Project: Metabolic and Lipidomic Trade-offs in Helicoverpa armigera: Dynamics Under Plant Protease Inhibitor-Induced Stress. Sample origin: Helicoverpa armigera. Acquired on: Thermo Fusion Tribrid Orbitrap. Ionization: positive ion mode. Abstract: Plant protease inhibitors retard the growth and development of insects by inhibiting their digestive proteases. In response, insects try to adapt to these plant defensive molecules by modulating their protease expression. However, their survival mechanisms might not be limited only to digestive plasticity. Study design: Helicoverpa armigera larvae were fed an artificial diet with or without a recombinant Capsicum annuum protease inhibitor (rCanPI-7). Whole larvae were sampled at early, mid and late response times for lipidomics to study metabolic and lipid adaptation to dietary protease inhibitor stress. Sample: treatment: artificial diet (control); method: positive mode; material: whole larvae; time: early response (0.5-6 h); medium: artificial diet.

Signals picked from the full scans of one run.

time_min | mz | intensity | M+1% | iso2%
13.13 | 806.569 | 9.8e4 | - | -
13.13 | 279.159 | 6.6e4 | - | -
13.16 | 923.733 | 1.4e5 | 81 | -
13.20 | 883.701 | 4.9e5 | 44 | -
13.20 | 889.691 | 4.8e5 | 69 | -
13.20 | 863.675 | 3.0e5 | 51 | -
13.20 | 927.706 | 2.4e5 | - | -
13.20 | 644.596 | 2.2e5 | 43 | -
13.20 | 768.673 | 1.5e5 | - | -
13.20 | 693.623 | 1.1e5 | - | -
13.20 | 712.646 | 8.1e4 | - | -
13.23 | 828.649 | 1.0e6 | 51 | 24
13.23 | 959.804 | 7.8e5 | 46 | -
13.23 | 661.539 | 7.4e5 | 44 | -
13.23 | 776.618 | 6.3e5 | 45 | 19
13.23 | 786.638 | 4.1e5 | 63 | -
13.23 | 931.680 | 4.0e5 | 54 | -
13.23 | 654.604 | 3.9e5 | 48 | -
13.23 | 824.615 | 2.6e5 | 46 | -
13.23 | 744.593 | 2.5e5 | - | -
13.23 | 825.646 | 2.4e5 | - | -
13.23 | 794.688 | 2.0e5 | 47 | -
13.23 | 659.559 | 1.6e5 | - | -
13.23 | 430.914 | 1.6e5 | - | -
13.23 | 925.749 | 1.5e5 | - | -
13.23 | 339.345 | 1.5e5 | - | -
13.23 | 604.603 | 1.3e5 | - | -
13.23 | 706.633 | 1.2e5 | - | -
13.23 | 677.512 | 1.0e5 | - | -
13.23 | 866.666 | 1.0e5 | - | -
13.23 | 784.663 | 6.4e4 | - | -
13.26 | 698.609 | 8.7e5 | 48 | -
13.26 | 887.732 | 4.7e5 | - | -
13.26 | 672.594 | 3.8e5 | 42 | -
13.26 | 738.661 | 2.5e5 | - | -
13.26 | 920.792 | 2.3e5 | 58 | -
13.26 | 795.636 | 2.1e5 | 55 | -
13.26 | 925.690 | 1.4e5 | 80 | -
13.26 | 706.672 | 1.1e5 | - | -
13.26 | 707.493 | 8.1e4 | - | -
13.26 | 955.733 | 7.6e4 | - | -
13.29 | 880.762 | 1.0e6 | 61 | -
13.29 | 708.615 | 7.6e5 | 43 | -
13.29 | 853.729 | 7.6e5 | - | -
13.29 | 941.794 | 6.7e5 | - | -
13.29 | 648.430 | 5.4e5 | - | -
13.29 | 687.554 | 5.2e5 | 38 | -
13.29 | 895.728 | 4.8e5 | - | -
13.29 | 885.716 | 4.2e5 | - | -
13.29 | 886.720 | 3.9e5 | - | -
13.29 | 958.811 | 3.5e5 | - | -
13.29 | 846.720 | 3.1e5 | 61 | -
13.29 | 650.645 | 2.4e5 | 54 | -
13.29 | 856.704 | 2.3e5 | 42 | -
13.29 | 807.636 | 2.1e5 | - | -
13.29 | 999.811 | 2.0e5 | 66 | -
13.29 | 680.619 | 1.9e5 | - | -
13.29 | 676.661 | 1.8e5 | - | -
13.29 | 533.341 | 1.7e5 | - | -
13.29 | 406.329 | 1.6e5 | - | -
13.29 | 983.788 | 1.6e5 | - | -
13.29 | 982.784 | 1.5e5 | - | -
13.29 | 365.106 | 1.4e5 | - | -
13.29 | 782.688 | 1.3e5 | - | -
13.29 | 851.675 | 1.3e5 | - | -
13.29 | 910.697 | 1.3e5 | - | -
13.29 | 438.379 | 1.2e5 | - | -
13.29 | 929.721 | 1.2e5 | - | -
13.29 | 311.185 | 1.1e5 | - | -
13.29 | 540.536 | 1.1e5 | - | -
13.29 | 577.367 | 1.1e5 | - | -
13.29 | 646.614 | 1.0e5 | - | -
13.29 | 650.609 | 9.0e4 | - | -
13.29 | 584.474 | 8.6e4 | - | -
13.29 | 511.473 | 8.2e4 | - | -
13.32 | 819.627 | 4.2e5 | 53 | -
13.32 | 668.656 | 2.0e5 | 68 | -
13.32 | 962.824 | 1.3e5 | - | -
13.32 | 713.571 | 1.3e5 | - | -
13.32 | 820.704 | 1.2e5 | - | -
13.32 | 724.626 | 1.0e5 | - | -
13.32 | 1188.755 | 7.6e4 | - | -
13.32 | 742.540 | 6.2e4 | - | -
13.32 | 624.848 | 5.8e4 | - | -
13.36 | 788.661 | 1.3e5 | - | -
13.39 | 832.242 | 6.6e5 | - | -
13.39 | 833.242 | 6.0e5 | 61 | 31
13.39 | 898.750 | 3.8e5 | 70 | -
13.39 | 854.732 | 2.9e5 | - | -
13.39 | 808.704 | 2.9e5 | 59 | -
13.39 | 384.347 | 2.6e5 | - | -
13.39 | 877.691 | 2.4e5 | 56 | -
13.39 | 710.666 | 1.4e5 | 61 | -
13.39 | 1025.828 | 1.1e5 | - | -
13.39 | 1009.804 | 8.8e4 | - | -
13.42 | 715.547 | 8.1e5 | 58 | -
13.42 | 805.681 | 8.0e5 | 58 | 15
13.42 | 799.642 | 6.2e5 | - | -
13.42 | 670.599 | 4.8e5 | 48 | -
13.42 | 960.825 | 3.9e5 | 97 | -
13.42 | 341.305 | 3.9e5 | - | -
13.42 | 783.535 | 2.9e5 | 55 | -
13.42 | 625.577 | 2.6e5 | - | -
13.42 | 839.675 | 2.6e5 | - | -
13.42 | 696.615 | 2.1e5 | 54 | -
13.42 | 705.518 | 2.0e5 | - | -
13.42 | 1032.674 | 2.0e5 | - | -
13.42 | 1058.689 | 1.9e5 | - | -
13.42 | 663.533 | 1.8e5 | - | -
13.42 | 965.779 | 1.7e5 | - | -
13.42 | 772.275 | 1.2e5 | - | -
13.42 | 843.708 | 1.0e5 | - | -
13.42 | 830.686 | 1.0e5 | - | -
13.42 | 630.549 | 9.7e4 | - | -
13.42 | 633.582 | 9.5e4 | - | -
13.42 | 1008.800 | 8.6e4 | - | -
13.42 | 728.560 | 6.6e4 | - | -
13.42 | 599.381 | 6.4e4 | - | -
13.45 | 673.575 | 2.8e5 | 62 | -
13.45 | 907.681 | 2.0e5 | 67 | -
13.45 | 881.666 | 1.3e5 | - | -
13.45 | 720.688 | 1.0e5 | - | -
13.45 | 293.248 | 6.0e4 | - | -
13.48 | 912.714 | 6.4e5 | - | -
13.48 | 912.698 | 2.8e5 | - | -
13.48 | 882.721 | 2.7e5 | 68 | -
13.48 | 802.671 | 2.4e5 | - | -
13.51 | 694.635 | 7.4e5 | 54 | -
13.51 | 775.671 | 6.9e5 | 62 | -
13.51 | 985.710 | 3.6e5 | 42 | -
13.51 | 1050.846 | 2.9e5 | 71 | -
13.51 | 926.782 | 2.8e5 | 58 | -
13.51 | 228.190 | 2.7e5 | - | -
13.51 | 954.789 | 2.3e5 | 40 | -
13.51 | 638.646 | 2.1e5 | 47 | -
13.51 | 822.719 | 1.8e5 | 58 | -
13.51 | 911.808 | 1.8e5 | - | -
13.51 | 953.794 | 1.8e5 | - | -
13.51 | 228.441 | 1.6e5 | - | -
13.51 | 489.817 | 1.5e5 | - | -
13.51 | 922.807 | 1.4e5 | - | -
13.51 | 829.680 | 1.3e5 | - | -
13.51 | 228.194 | 1.3e5 | - | -
13.51 | 882.668 | 1.2e5 | - | -
13.51 | 975.680 | 1.1e5 | - | -
13.51 | 295.227 | 1.0e5 | - | -
13.51 | 511.830 | 9.9e4 | - | -
13.51 | 538.539 | 9.8e4 | - | -
13.51 | 773.686 | 8.9e4 | - | -
13.51 | 680.656 | 8.8e4 | - | -
13.51 | 277.216 | 7.6e4 | - | -
13.51 | 229.429 | 7.5e4 | - | -
13.51 | 621.393 | 7.1e4 | - | -
13.51 | 601.519 | 6.8e4 | - | -
13.51 | 702.537 | 6.7e4 | - | -
13.51 | 797.646 | 6.5e4 | - | -
13.51 | 428.385 | 6.4e4 | - | -
13.54 | 764.656 | 3.6e5 | 64 | -
13.54 | 849.738 | 2.8e5 | - | -
13.54 | 917.668 | 1.2e5 | - | -
13.54 | 740.677 | 1.2e5 | - | -
13.54 | 812.678 | 1.1e5 | 71 | -
13.54 | 772.682 | 1.0e5 | - | -
13.57 | 721.579 | 3.2e5 | 62 | -
13.57 | 652.625 | 1.6e5 | 46 | -
13.57 | 712.683 | 1.3e5 | - | -
13.57 | 858.755 | 1.1e5 | - | -
13.57 | 829.729 | 1.0e5 | 70 | -
13.57 | 743.635 | 8.5e4 | - | -
13.57 | 831.667 | 7.8e4 | - | -
13.57 | 796.703 | 5.9e4 | - | -
13.60 | 610.577 | 3.0e5 | 39 | -
13.60 | 810.719 | 1.5e5 | 72 | -
13.60 | 872.771 | 8.4e4 | - | -
13.60 | 584.562 | 8.1e4 | - | -
13.60 | 832.740 | 7.6e4 | - | -
13.60 | 394.353 | 6.0e4 | - | -
13.64 | 879.706 | 8.5e5 | 57 | -
13.64 | 855.745 | 4.1e5 | 62 | 28
13.64 | 689.570 | 3.3e5 | 44 | -
13.64 | 905.723 | 2.9e5 | 57 | -
13.64 | 636.592 | 1.9e5 | 60 | -
13.64 | 866.772 | 1.7e5 | - | -
13.64 | 715.586 | 1.6e5 | 52 | -
13.64 | 967.793 | 1.1e5 | 69 | -
13.64 | 498.902 | 9.1e4 | - | -
13.64 | 741.601 | 7.7e4 | - | -
13.64 | 556.860 | 6.8e4 | - | -
13.64 | 702.865 | 5.3e4 | - | -
13.64 | 938.781 | 5.2e4 | - | -
13.67 | 848.735 | 6.3e5 | - | -
13.67 | 774.638 | 5.5e5 | 43 | 13
13.67 | 736.646 | 5.5e5 | 54 | -
13.67 | 937.824 | 4.1e5 | 26 | -
13.67 | 943.809 | 3.7e5 | - | -
13.67 | 838.631 | 2.9e5 | 66 | -
13.67 | 882.764 | 2.3e5 | 42 | -
13.67 | 819.659 | 2.1e5 | - | -
13.67 | 784.682 | 1.6e5 | 43 | -
13.67 | 853.690 | 1.6e5 | 55 | -
13.67 | 847.295 | 1.4e5 | - | -
13.67 | 809.652 | 1.3e5 | 46 | -
13.67 | 566.889 | 1.1e5 | - | -
13.67 | 833.707 | 1.0e5 | - | -
13.67 | 966.784 | 9.9e4 | - | -
13.67 | 226.952 | 9.5e4 | - | -
13.67 | 700.624 | 9.4e4 | - | -
13.67 | 838.693 | 9.4e4 | - | -
13.67 | 385.351 | 8.7e4 | - | -
13.67 | 420.885 | 7.7e4 | - | -
13.67 | 726.641 | 7.7e4 | - | -
13.67 | 748.623 | 7.6e4 | - | -
13.67 | 809.588 | 6.2e4 | - | -
13.67 | 899.791 | 5.4e4 | - | -
13.70 | 652.661 | 5.2e5 | 54 | -
13.70 | 841.690 | 4.2e5 | 51 | -
13.70 | 906.260 | 3.5e5 | 86 | 65
13.70 | 810.698 | 1.8e5 | 56 | -
13.70 | 883.681 | 1.6e5 | 64 | -
13.70 | 846.293 | 1.1e5 | - | -
13.70 | 600.469 | 4.6e4 | - | -
13.73 | 782.646 | 6.5e5 | 53 | 16
13.73 | 708.651 | 1.9e5 | 51 | -
13.73 | 467.803 | 7.3e4 | - | -
13.76 | 814.693 | 4.0e5 | 64 | 21
13.76 | 1052.862 | 3.6e5 | 49 | -
13.76 | 845.724 | 2.4e5 | - | -
13.76 | 914.867 | 1.3e5 | - | -
13.76 | 824.735 | 1.3e5 | 51 | -
13.76 | 694.672 | 9.1e4 | - | -
13.76 | 584.474 | 7.5e4 | - | -
13.76 | 447.347 | 6.3e4 | - | -
13.76 | 512.504 | 4.4e4 | - | -
13.79 | 909.696 | 8.0e5 | 55 | -
13.79 | 791.637 | 6.0e5 | 40 | -
13.79 | 228.694 | 3.5e5 | - | -
13.79 | 987.726 | 3.3e5 | 48 | -
13.79 | 961.709 | 3.3e5 | 43 | -
13.79 | 1026.845 | 2.6e5 | 53 | -
13.79 | 670.635 | 2.3e5 | 63 | -
13.79 | 228.697 | 2.3e5 | - | -
13.79 | 222.190 | 2.3e5 | - | -
13.79 | 228.944 | 2.2e5 | - | -
13.79 | 955.811 | 2.1e5 | - | -
13.79 | 698.630 | 2.1e5 | 56 | -
13.79 | 895.807 | 1.9e5 | - | -
13.79 | 615.499 | 1.7e5 | - | -
13.79 | 228.948 | 1.5e5 | - | -
13.79 | 526.432 | 1.5e5 | - | -
13.79 | 222.193 | 1.4e5 | - | -
13.79 | 977.695 | 1.3e5 | 90 | -
13.79 | 222.441 | 1.2e5 | - | -
13.79 | 540.447 | 1.0e5 | - | -
13.79 | 222.444 | 9.7e4 | - | -
13.79 | 362.927 | 9.5e4 | - | -
13.79 | 468.390 | 9.3e4 | - | -
13.79 | 1018.829 | 8.1e4 | - | -
13.79 | 575.504 | 7.1e4 | - | -
13.79 | 789.651 | 6.4e4 | - | -
13.79 | 951.682 | 5.6e4 | - | -
13.82 | 801.657 | 8.7e5 | - | -
13.82 | 940.799 | 8.4e5 | - | -
13.82 | 914.739 | 8.2e5 | - | -
13.82 | 802.693 | 5.7e5 | 56 | -
13.82 | 888.726 | 5.5e5 | - | -
13.82 | 868.681 | 3.9e5 | 78 | -
13.82 | 866.725 | 3.7e5 | 79 | -
13.82 | 696.651 | 3.4e5 | 36 | -
13.82 | 750.661 | 2.8e5 | 54 | -
13.82 | 963.843 | 2.7e5 | - | -
13.82 | 962.839 | 2.6e5 | - | -
13.82 | 914.852 | 2.2e5 | - | -
13.82 | 956.806 | 2.2e5 | 67 | -
13.82 | 859.723 | 2.1e5 | - | -
13.82 | 921.820 | 2.0e5 | - | -
13.82 | 724.646 | 2.0e5 | - | -
13.82 | 496.421 | 1.5e5 | - | -
13.82 | 555.354 | 1.3e5 | - | -
13.82 | 601.520 | 1.3e5 | - | -
13.82 | 614.484 | 1.1e5 | - | -
13.82 | 635.598 | 1.1e5 | - | -
13.82 | 1123.700 | 1.0e5 | - | -
13.82 | 1056.716 | 9.6e4 | - | -
13.82 | 634.541 | 9.5e4 | - | -
13.82 | 907.623 | 7.9e4 | - | -
13.82 | 591.499 | 7.8e4 | - | -
13.82 | 556.442 | 7.1e4 | - | -
13.82 | 716.523 | 6.6e4 | - | -
13.85 | 839.667 | 8.1e5 | 62 | 24
13.85 | 925.771 | 1.2e5 | - | -
13.88 | 850.751 | 7.5e5 | 58 | -
13.88 | 638.609 | 1.3e5 | 66 | -
13.91 | 882.735 | 9.0e5 | 80 | -
13.91 | 881.722 | 5.6e5 | - | -
13.91 | 840.708 | 5.4e5 | 56 | -
13.91 | 722.667 | 4.9e5 | 43 | -
13.91 | 907.737 | 4.1e5 | 80 | -
13.91 | 929.799 | 3.4e5 | - | -
13.91 | 897.696 | 2.4e5 | 47 | -
13.91 | 802.661 | 2.1e5 | - | -
13.91 | 864.646 | 2.1e5 | - | -
13.91 | 717.602 | 1.7e5 | - | -
13.91 | 777.680 | 1.4e5 | - | -
13.91 | 833.586 | 1.3e5 | - | -
13.91 | 740.714 | 1.2e5 | - | -
13.91 | 353.232 | 1.1e5 | - | -
13.91 | 855.706 | 1.1e5 | - | -
13.91 | 945.754 | 1.0e5 | - | -
13.91 | 812.702 | 1.0e5 | - | -
13.91 | 822.635 | 8.9e4 | - | -
13.91 | 203.085 | 8.8e4 | - | -
13.91 | 870.688 | 7.9e4 | - | -
13.91 | 593.599 | 7.4e4 | - | -
13.94 | 738.661 | 1.0e6 | 55 | -
13.94 | 743.616 | 1.3e5 | - | -
13.94 | 831.695 | 1.1e5 | - | -
13.94 | 710.703 | 6.4e4 | - | -
13.97 | 828.709 | 5.1e5 | 58 | -
13.97 | 769.632 | 1.7e5 | - | -
14.01 | 821.663 | 9.8e5 | 53 | -
14.01 | 937.727 | 9.2e5 | 49 | -
14.01 | 789.683 | 7.1e5 | - | -
14.01 | 928.797 | 5.8e5 | - | -
14.01 | 812.713 | 3.3e5 | 54 | -
14.01 | 981.281 | 2.8e5 | 73 | 106
14.01 | 980.279 | 2.7e5 | - | -
14.01 | 916.866 | 2.5e5 | - | -
14.01 | 890.848 | 2.1e5 | - | -
14.01 | 920.311 | 1.4e5 | 67 | -
14.01 | 777.605 | 1.4e5 | - | -
14.01 | 533.843 | 1.4e5 | - | -
14.01 | 778.609 | 1.3e5 | - | -
14.01 | 964.853 | 1.3e5 | 83 | -
14.01 | 666.677 | 1.2e5 | - | -
14.01 | 786.697 | 1.1e5 | - | -
14.01 | 1099.698 | 1.1e5 | - | -
14.01 | 702.536 | 9.8e4 | - | -
14.01 | 989.857 | 9.5e4 | - | -
14.01 | 781.558 | 7.8e4 | - | -
14.04 | 860.735 | 1.0e6 | 49 | -
14.04 | 920.806 | 9.4e5 | - | -
14.04 | 854.724 | 9.2e5 | 54 | 15
14.04 | 911.711 | 7.4e5 | 60 | -
14.04 | 963.723 | 3.5e5 | 59 | -
14.04 | 229.197 | 2.4e5 | - | -
14.04 | 222.694 | 2.4e5 | - | -
14.04 | 880.740 | 2.1e5 | 85 | -
14.04 | 1028.862 | 1.9e5 | 73 | -
14.04 | 957.824 | 1.9e5 | 92 | -
14.04 | 222.697 | 1.4e5 | - | -
14.04 | 925.081 | 1.1e5 | - | -
14.04 | 229.452 | 1.1e5 | - | -
14.04 | 423.275 | 9.2e4 | - | -
14.07 | 890.730 | 6.6e5 | 61 | -
14.07 | 916.742 | 6.3e5 | 63 | 32
14.07 | 873.755 | 4.6e5 | - | -
14.07 | 845.733 | 4.1e5 | - | -
14.07 | 899.771 | 4.0e5 | - | -
14.07 | 852.767 | 3.3e5 | 73 | -
14.07 | 1054.878 | 2.4e5 | 66 | -
14.07 | 989.739 | 2.1e5 | 67 | -
14.07 | 726.661 | 2.0e5 | 59 | -
14.07 | 229.201 | 1.6e5 | - | -
14.07 | 229.448 | 1.4e5 | - | -
14.07 | 891.716 | 1.4e5 | - | -
14.07 | 222.944 | 1.2e5 | - | -
14.07 | 979.711 | 1.0e5 | 84 | -
14.07 | 222.948 | 8.6e4 | - | -
14.07 | 512.416 | 7.3e4 | - | -
14.09 | 752.677 | 4.7e5 | 43 | -
14.09 | 916.840 | 2.9e5 | - | -
14.09 | 947.767 | 2.7e5 | 48 | -
14.09 | 617.514 | 1.7e5 | - | -
14.09 | 916.691 | 1.4e5 | - | -
14.09 | 724.718 | 1.3e5 | - | -
14.09 | 969.823 | 1.3e5 | - | -
14.09 | 885.696 | 1.3e5 | 74 | -
14.09 | 956.830 | 9.3e4 | - | -
14.09 | 277.216 | 7.7e4 | - | -
14.09 | 223.690 | 7.2e4 | - | -
14.12 | 511.328 | 1.8e5 | - | -
14.12 | 447.117 | 1.5e5 | - | -
14.12 | 279.159 | 9.9e4 | - | -
14.12 | 223.687 | 9.7e4 | - | -
14.12 | 445.790 | 8.3e4 | - | -
14.12 | 577.367 | 7.7e4 | - | -
14.15 | 847.679 | 7.2e5 | 65 | -
14.15 | 967.698 | 3.3e5 | 54 | -
14.15 | 680.692 | 1.7e5 | - | -
14.15 | 655.570 | 9.9e4 | - | -
14.15 | 908.621 | 8.2e4 | - | -
14.15 | 665.461 | 7.7e4 | - | -
14.15 | 465.144 | 7.2e4 | - | -
14.18 | 672.596 | 9.5e5 | 55 | -
14.18 | 835.679 | 6.7e5 | 56 | -
14.18 | 910.751 | 4.9e5 | 34 | -
14.18 | 909.750 | 3.5e5 | - | -
14.18 | 915.685 | 2.7e5 | - | -
14.18 | 362.926 | 9.7e4 | - | -
14.18 | 316.212 | 6.6e4 | - | -
